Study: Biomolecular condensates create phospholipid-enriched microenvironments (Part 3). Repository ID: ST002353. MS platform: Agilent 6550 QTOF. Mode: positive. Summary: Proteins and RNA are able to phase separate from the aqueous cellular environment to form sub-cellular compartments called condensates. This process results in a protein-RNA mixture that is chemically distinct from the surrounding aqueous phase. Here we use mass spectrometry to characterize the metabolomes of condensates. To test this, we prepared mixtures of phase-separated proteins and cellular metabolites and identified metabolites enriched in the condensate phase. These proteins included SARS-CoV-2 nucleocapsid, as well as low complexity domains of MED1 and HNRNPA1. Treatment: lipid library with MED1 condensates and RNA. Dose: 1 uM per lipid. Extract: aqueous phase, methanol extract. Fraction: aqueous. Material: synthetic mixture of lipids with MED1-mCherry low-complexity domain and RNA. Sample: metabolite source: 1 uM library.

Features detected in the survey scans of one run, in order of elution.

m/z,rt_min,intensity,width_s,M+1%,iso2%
292.267,2.44,1.4e4,13,-,-
354.373,2.44,1.0e4,4,-,-
330.310,2.44,8.8e3,9,-,-
317.294,2.44,8.3e3,6,-,-
861.670,2.44,5.6e3,12,-,-
292.226,2.46,4.7e4,8,-,-
290.249,2.46,2.9e4,6,-,-
304.265,2.46,2.6e4,8,-,-
283.311,2.46,2.6e4,4,-,-
333.329,2.46,2.3e4,8,-,-
366.372,2.46,1.6e4,7,-,-
326.342,2.46,1.6e4,6,-,-
342.335,2.46,1.3e4,5,-,-
356.351,2.46,1.0e4,9,-,-
71.036,2.46,8.9e3,19,-,-
354.337,2.46,7.7e3,10,-,-
314.303,2.46,7.0e3,4,-,-
270.279,2.47,3.7e4,6,-,-
255.280,2.47,2.9e4,4,-,-
236.201,2.47,2.6e4,10,-,-
310.311,2.47,1.8e4,4,-,-
292.138,2.47,1.4e4,19,-,-
224.128,2.47,1.4e4,38,-,-
247.170,2.47,1.4e4,5,-,-
372.349,2.47,1.2e4,22,-,-
280.263,2.47,1.2e4,7,-,-
274.253,2.47,1.2e4,10,-,-
191.106,2.47,9.8e3,19,-,-
270.219,2.47,9.7e3,5,-,-
688.522,2.47,8.8e3,26,-,-
328.320,2.47,7.7e3,4,-,-
296.259,2.47,7.6e3,6,-,-
302.238,2.47,6.6e3,11,-,-
292.080,2.47,6.3e3,15,-,-
262.215,2.49,4.4e4,8,-,-
196.046,2.49,3.4e4,7,-,-
276.232,2.49,3.3e4,8,-,-
250.216,2.49,3.1e4,8,-,-
291.268,2.49,2.3e4,6,-,-
816.641,2.49,2.1e4,23,48,-
282.279,2.49,2.0e4,6,-,-
276.161,2.49,1.9e4,4,-,-
250.252,2.49,1.8e4,4,-,-
346.329,2.49,1.7e4,6,-,-
44.048,2.49,1.3e4,6,-,-
298.275,2.49,1.3e4,10,-,-
252.237,2.49,1.2e4,12,-,-
270.243,2.49,1.1e4,5,-,-
135.011,2.49,9.6e3,7,-,-
268.264,2.49,9.4e3,4,-,-
248.166,2.49,9.0e3,5,-,-
300.288,2.49,8.6e3,6,-,-
326.306,2.49,8.2e3,4,-,-
189.111,2.49,8.1e3,8,-,-
270.172,2.49,7.5e3,7,-,-
209.200,2.51,5.0e4,6,-,-
316.320,2.51,4.8e4,4,24,-
264.196,2.51,4.3e4,8,-,-
258.241,2.51,4.2e4,4,-,-
163.075,2.51,3.5e4,6,-,-
233.190,2.51,3.4e4,5,-,-
194.155,2.51,2.8e4,7,-,-
222.186,2.51,2.4e4,9,-,-
834.616,2.51,2.3e4,25,49,-
263.236,2.51,2.1e4,5,-,-
358.368,2.51,2.1e4,4,-,-
260.199,2.51,1.6e4,4,-,-
232.205,2.51,1.4e4,11,-,-
254.248,2.51,1.2e4,5,-,-
788.608,2.51,9.3e3,18,-,-
240.232,2.51,8.7e3,4,-,-
122.081,2.51,8.6e3,10,-,-
344.315,2.51,8.4e3,4,-,-
178.159,2.52,4.9e4,8,-,-
318.299,2.52,2.9e4,5,-,-
222.147,2.52,2.5e4,15,-,-
226.215,2.52,1.9e4,4,-,-
920.688,2.52,1.2e4,8,51,-
218.190,2.52,1.0e4,9,-,-
291.171,2.52,8.5e3,4,-,-
193.160,2.54,4.0e4,4,-,-
210.186,2.54,3.4e4,3,-,-
248.200,2.54,3.3e4,9,-,-
230.248,2.54,3.3e4,4,-,-
231.185,2.54,3.3e4,4,-,-
166.122,2.54,2.5e4,9,-,-
254.087,2.54,1.8e4,4,-,-
234.143,2.54,1.7e4,6,-,-
275.210,2.54,1.7e4,4,-,-
221.152,2.54,1.3e4,4,-,-
190.159,2.54,8.7e3,4,-,-
242.175,2.56,4.6e4,5,-,-
236.164,2.56,3.7e4,13,-,-
234.186,2.56,3.1e4,9,-,-
186.185,2.56,2.5e4,4,-,-
261.196,2.56,2.2e4,4,-,-
153.091,2.57,4.3e4,6,-,-
213.195,2.57,4.1e4,4,-,-
157.170,2.57,3.2e4,4,-,-
150.127,2.57,3.1e4,10,-,-
